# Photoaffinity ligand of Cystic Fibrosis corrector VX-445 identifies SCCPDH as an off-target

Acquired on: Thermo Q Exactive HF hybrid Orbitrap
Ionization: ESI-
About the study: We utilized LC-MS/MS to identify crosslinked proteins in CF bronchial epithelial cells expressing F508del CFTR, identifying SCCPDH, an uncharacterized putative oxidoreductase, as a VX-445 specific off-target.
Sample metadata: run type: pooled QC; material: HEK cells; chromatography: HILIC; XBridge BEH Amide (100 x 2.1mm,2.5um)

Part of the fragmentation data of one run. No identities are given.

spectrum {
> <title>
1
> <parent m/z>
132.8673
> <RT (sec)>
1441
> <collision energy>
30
Peak m/z,intensity
52.974,0.04
58.189,0.03
132.867,1.00
}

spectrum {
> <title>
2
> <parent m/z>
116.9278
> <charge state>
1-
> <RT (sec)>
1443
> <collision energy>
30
Peak m/z,intensity
67.401,0.04
99.926,0.24
116.928,1.00
}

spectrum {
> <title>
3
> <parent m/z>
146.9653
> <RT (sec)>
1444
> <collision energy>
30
Peak m/z,intensity
54.931,0.07
61.988,1.00
119.999,0.07
}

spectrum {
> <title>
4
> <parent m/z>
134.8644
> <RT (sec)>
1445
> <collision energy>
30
Peak m/z,intensity
65.207,0.03
67.764,0.03
81.245,0.03
93.999,0.04
134.865,1.00
}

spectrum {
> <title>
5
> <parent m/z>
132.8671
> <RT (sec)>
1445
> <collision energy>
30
Peak m/z,intensity
55.895,0.04
63.748,0.03
132.867,1.00
}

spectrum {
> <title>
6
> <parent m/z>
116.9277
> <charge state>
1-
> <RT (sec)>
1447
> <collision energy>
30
Peak m/z,intensity
53.890,0.04
54.160,0.04
70.595,0.05
93.605,0.04
99.926,0.28
116.928,1.00
}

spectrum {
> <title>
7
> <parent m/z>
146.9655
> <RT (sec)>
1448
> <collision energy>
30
Peak m/z,intensity
61.988,1.00
68.996,0.08
87.926,0.07
102.949,0.09
}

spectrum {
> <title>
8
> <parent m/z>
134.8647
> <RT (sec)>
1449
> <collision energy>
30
Peak m/z,intensity
56.489,0.03
70.210,0.04
98.662,0.03
104.156,0.04
120.550,0.03
121.601,0.03
134.865,1.00
}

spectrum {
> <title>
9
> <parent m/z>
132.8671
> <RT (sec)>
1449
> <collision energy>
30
Peak m/z,intensity
90.539,0.03
132.867,1.00
}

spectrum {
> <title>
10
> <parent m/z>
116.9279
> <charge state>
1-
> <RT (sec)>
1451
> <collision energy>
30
Peak m/z,intensity
70.127,0.03
70.616,0.03
99.926,0.18
114.719,0.04
116.928,1.00
}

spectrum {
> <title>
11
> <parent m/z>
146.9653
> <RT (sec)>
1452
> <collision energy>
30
Peak m/z,intensity
55.745,0.06
61.988,1.00
63.764,0.08
83.619,0.06
102.948,0.09
}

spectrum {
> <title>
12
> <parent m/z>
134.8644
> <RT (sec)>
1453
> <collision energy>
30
Peak m/z,intensity
51.144,0.03
52.929,0.03
54.311,0.03
61.250,0.03
64.098,0.03
105.885,0.03
125.691,0.04
134.865,1.00
}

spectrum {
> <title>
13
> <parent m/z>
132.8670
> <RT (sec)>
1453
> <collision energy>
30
Peak m/z,intensity
59.377,0.03
68.275,0.04
72.488,0.04
74.416,0.04
97.343,0.04
123.492,0.04
129.236,0.04
132.867,1.00
}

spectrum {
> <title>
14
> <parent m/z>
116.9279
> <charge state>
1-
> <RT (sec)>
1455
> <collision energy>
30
Peak m/z,intensity
55.546,0.04
99.926,0.27
116.928,1.00
}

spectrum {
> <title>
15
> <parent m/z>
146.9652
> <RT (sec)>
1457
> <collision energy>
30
Peak m/z,intensity
58.959,0.06
61.988,1.00
122.939,0.08
}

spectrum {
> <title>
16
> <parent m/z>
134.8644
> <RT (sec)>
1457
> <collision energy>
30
Peak m/z,intensity
62.750,0.03
63.666,0.03
134.865,1.00
}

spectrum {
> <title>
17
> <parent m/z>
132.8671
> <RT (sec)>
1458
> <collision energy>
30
Peak m/z,intensity
56.924,0.03
70.617,0.03
71.863,0.03
92.717,0.03
97.203,0.03
103.179,0.03
119.868,0.03
132.867,1.00
}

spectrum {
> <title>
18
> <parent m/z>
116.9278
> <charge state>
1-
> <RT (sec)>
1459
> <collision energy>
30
Peak m/z,intensity
76.118,0.04
99.926,0.26
116.928,1.00
}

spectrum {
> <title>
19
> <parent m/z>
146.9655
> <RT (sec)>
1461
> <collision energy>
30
Peak m/z,intensity
56.977,0.07
61.988,1.00
102.948,0.12
117.081,0.07
}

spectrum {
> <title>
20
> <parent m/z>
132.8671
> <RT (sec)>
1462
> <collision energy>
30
Peak m/z,intensity
72.446,0.03
132.867,1.00
}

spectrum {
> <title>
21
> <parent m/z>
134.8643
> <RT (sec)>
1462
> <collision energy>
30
Peak m/z,intensity
61.939,0.04
111.010,0.03
134.865,1.00
}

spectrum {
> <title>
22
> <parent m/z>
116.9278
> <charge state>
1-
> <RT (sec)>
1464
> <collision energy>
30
Peak m/z,intensity
50.191,0.04
50.273,0.04
59.005,0.04
99.926,0.23
101.567,0.04
115.387,0.04
116.928,1.00
}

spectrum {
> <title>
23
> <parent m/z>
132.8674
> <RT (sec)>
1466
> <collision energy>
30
Peak m/z,intensity
53.235,0.03
64.847,0.04
83.712,0.04
90.474,0.05
105.130,0.04
132.867,1.00
}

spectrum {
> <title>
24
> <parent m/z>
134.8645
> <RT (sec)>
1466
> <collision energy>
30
Peak m/z,intensity
81.700,0.04
134.865,1.00
}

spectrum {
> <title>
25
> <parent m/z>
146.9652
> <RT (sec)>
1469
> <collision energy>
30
Peak m/z,intensity
61.988,1.00
102.948,0.09
140.146,0.08
}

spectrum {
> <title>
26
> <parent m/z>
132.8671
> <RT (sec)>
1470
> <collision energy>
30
Peak m/z,intensity
60.286,0.04
132.867,1.00
}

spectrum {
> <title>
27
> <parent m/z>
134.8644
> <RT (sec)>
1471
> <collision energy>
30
Peak m/z,intensity
85.642,0.03
89.883,0.04
90.569,0.03
102.528,0.03
134.865,1.00
}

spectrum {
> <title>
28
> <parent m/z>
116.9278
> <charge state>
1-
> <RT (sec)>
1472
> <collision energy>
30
Peak m/z,intensity
66.162,0.04
82.874,0.04
99.926,0.26
106.344,0.04
116.928,1.00
}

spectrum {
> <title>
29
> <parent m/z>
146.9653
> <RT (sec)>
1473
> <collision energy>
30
Peak m/z,intensity
61.988,1.00
68.996,0.10
70.074,0.08
102.949,0.11
}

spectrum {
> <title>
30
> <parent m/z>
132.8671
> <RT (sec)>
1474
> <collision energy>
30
Peak m/z,intensity
52.983,0.03
54.625,0.03
69.991,0.03
75.635,0.03
76.741,0.04
79.204,0.03
82.455,0.03
100.526,0.03
103.791,0.03
132.867,1.00
}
